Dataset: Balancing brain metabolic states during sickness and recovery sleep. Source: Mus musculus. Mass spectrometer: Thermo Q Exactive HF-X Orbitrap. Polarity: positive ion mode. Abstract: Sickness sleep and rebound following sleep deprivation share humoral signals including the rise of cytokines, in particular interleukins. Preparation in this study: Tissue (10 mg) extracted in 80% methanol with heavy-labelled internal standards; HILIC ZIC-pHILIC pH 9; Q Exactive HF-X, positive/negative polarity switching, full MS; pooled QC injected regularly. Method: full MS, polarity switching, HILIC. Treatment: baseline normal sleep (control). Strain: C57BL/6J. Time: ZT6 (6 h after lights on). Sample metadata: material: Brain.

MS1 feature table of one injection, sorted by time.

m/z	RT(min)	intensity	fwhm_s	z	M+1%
219.9940	19.29	1.8e5	46	-	-
258.2789	19.29	1.7e5	7	-	-
221.1535	19.29	1.5e5	9	-	-
502.4100	19.29	1.3e5	8	-	-
180.1383	19.29	1.2e5	6	-	-
537.3545	19.29	1.2e5	11	-	-
247.1803	19.31	1.9e6	8	1	14
233.1899	19.31	1.6e6	8	1	13
224.2008	19.31	9.2e5	9	1	15
282.2788	19.31	4.9e5	8	-	-
321.3148	19.31	2.8e5	8	-	-
198.1852	19.31	2.6e5	10	-	-
194.1539	19.31	2.6e5	10	-	-
209.1899	19.31	2.5e5	9	-	-
424.2629	19.31	2.4e5	9	-	-
238.1800	19.31	2.3e5	10	-	-
237.1960	19.31	2.1e5	10	-	-
254.2476	19.31	2.1e5	8	-	-
336.3257	19.31	2.1e5	7	-	-
161.0597	19.31	2.1e5	10	-	-
165.1274	19.31	1.9e5	11	-	-
226.2163	19.31	1.8e5	9	-	-
490.4250	19.31	1.8e5	10	-	-
366.3726	19.31	1.7e5	7	-	-
232.1808	19.31	1.6e5	8	-	-
137.0961	19.31	1.5e5	18	-	-
209.1647	19.31	1.5e5	8	-	-
191.1794	19.31	1.5e5	13	-	-
223.2055	19.31	1.5e5	9	-	-
531.4405	19.31	1.4e5	15	-	-
175.1077	19.31	1.4e5	24	-	-
195.1379	19.31	1.3e5	14	-	-
212.2008	19.31	1.2e5	8	-	-
280.2631	19.31	1.2e5	7	-	-
493.3493	19.31	1.2e5	11	-	-
163.1117	19.31	1.2e5	15	-	-
144.9821	19.33	2.7e6	10	1	5
383.3151	19.33	1.3e6	11	1	22
191.0855	19.33	6.2e5	9	1	15
228.2321	19.33	6.0e5	8	-	-
200.2008	19.33	4.3e5	9	-	-
172.1695	19.33	4.1e5	11	-	-
256.2632	19.33	3.9e5	8	-	-
284.2945	19.33	3.4e5	16	-	-
186.1852	19.33	3.1e5	9	-	-
222.1852	19.33	3.1e5	9	-	-
210.1852	19.33	2.7e5	11	-	-
521.3808	19.33	2.4e5	15	-	-
166.0862	19.33	2.2e5	14	-	-
473.3985	19.33	1.9e5	10	-	-
179.0702	19.33	1.9e5	8	-	-
105.0699	19.33	1.9e5	18	-	-
298.9122	19.33	1.8e5	19	-	-
220.1695	19.33	1.8e5	8	-	-
116.0528	19.33	1.7e5	9	-	-
549.4121	19.33	1.7e5	14	-	-
179.1430	19.33	1.7e5	11	-	-
214.2164	19.33	1.7e5	7	-	-
98.0600	19.33	1.7e5	11	-	-
242.2476	19.33	1.7e5	9	-	-
130.9665	19.33	1.7e5	23	-	-
182.1175	19.33	1.6e5	16	-	-
208.1695	19.33	1.6e5	11	-	-
223.1804	19.33	1.5e5	9	-	-
181.1586	19.33	1.5e5	15	-	-
147.0805	19.33	1.4e5	22	-	-
128.9534	19.33	1.4e5	22	-	-
193.1587	19.33	1.4e5	16	-	-
327.0777	19.33	1.4e5	8	-	-
225.1959	19.33	1.3e5	11	-	-
207.1743	19.33	1.2e5	17	-	-
647.4580	19.35	1.6e6	9	1	43
572.4879	19.35	1.1e6	11	1	39
250.1799	19.35	7.4e5	10	-	-
249.1959	19.35	5.1e5	9	-	-
219.0473	19.35	4.2e5	8	-	-
236.0738	19.35	3.6e5	9	-	-
191.1430	19.35	3.2e5	9	-	-
205.1586	19.35	3.0e5	13	-	-
313.2732	19.35	2.2e5	16	-	-
156.1383	19.35	1.9e5	15	-	-
473.3188	19.35	1.6e5	16	-	-
246.1964	19.35	1.6e5	9	-	-
126.1025	19.35	1.5e5	6	-	-
224.9495	19.35	1.4e5	14	-	-
264.2067	19.35	1.3e5	8	-	-
111.0916	19.35	1.2e5	31	-	-
313.1193	19.37	2.6e5	15	-	-
339.2890	19.37	2.0e5	17	-	-
628.5505	19.37	1.9e5	13	1	51
139.1229	19.37	1.8e5	20	-	-
180.1019	19.37	1.7e5	15	-	-
654.5661	19.37	1.6e5	14	-	-
600.5190	19.37	1.5e5	13	-	-
626.5348	19.37	1.5e5	13	-	-
638.5712	19.37	1.5e5	14	1	61
144.1383	19.37	1.4e5	14	-	-
250.9876	19.38	1.1e6	9	-	-
268.0140	19.38	3.8e5	9	-	-
311.1638	19.38	2.9e5	10	-	-
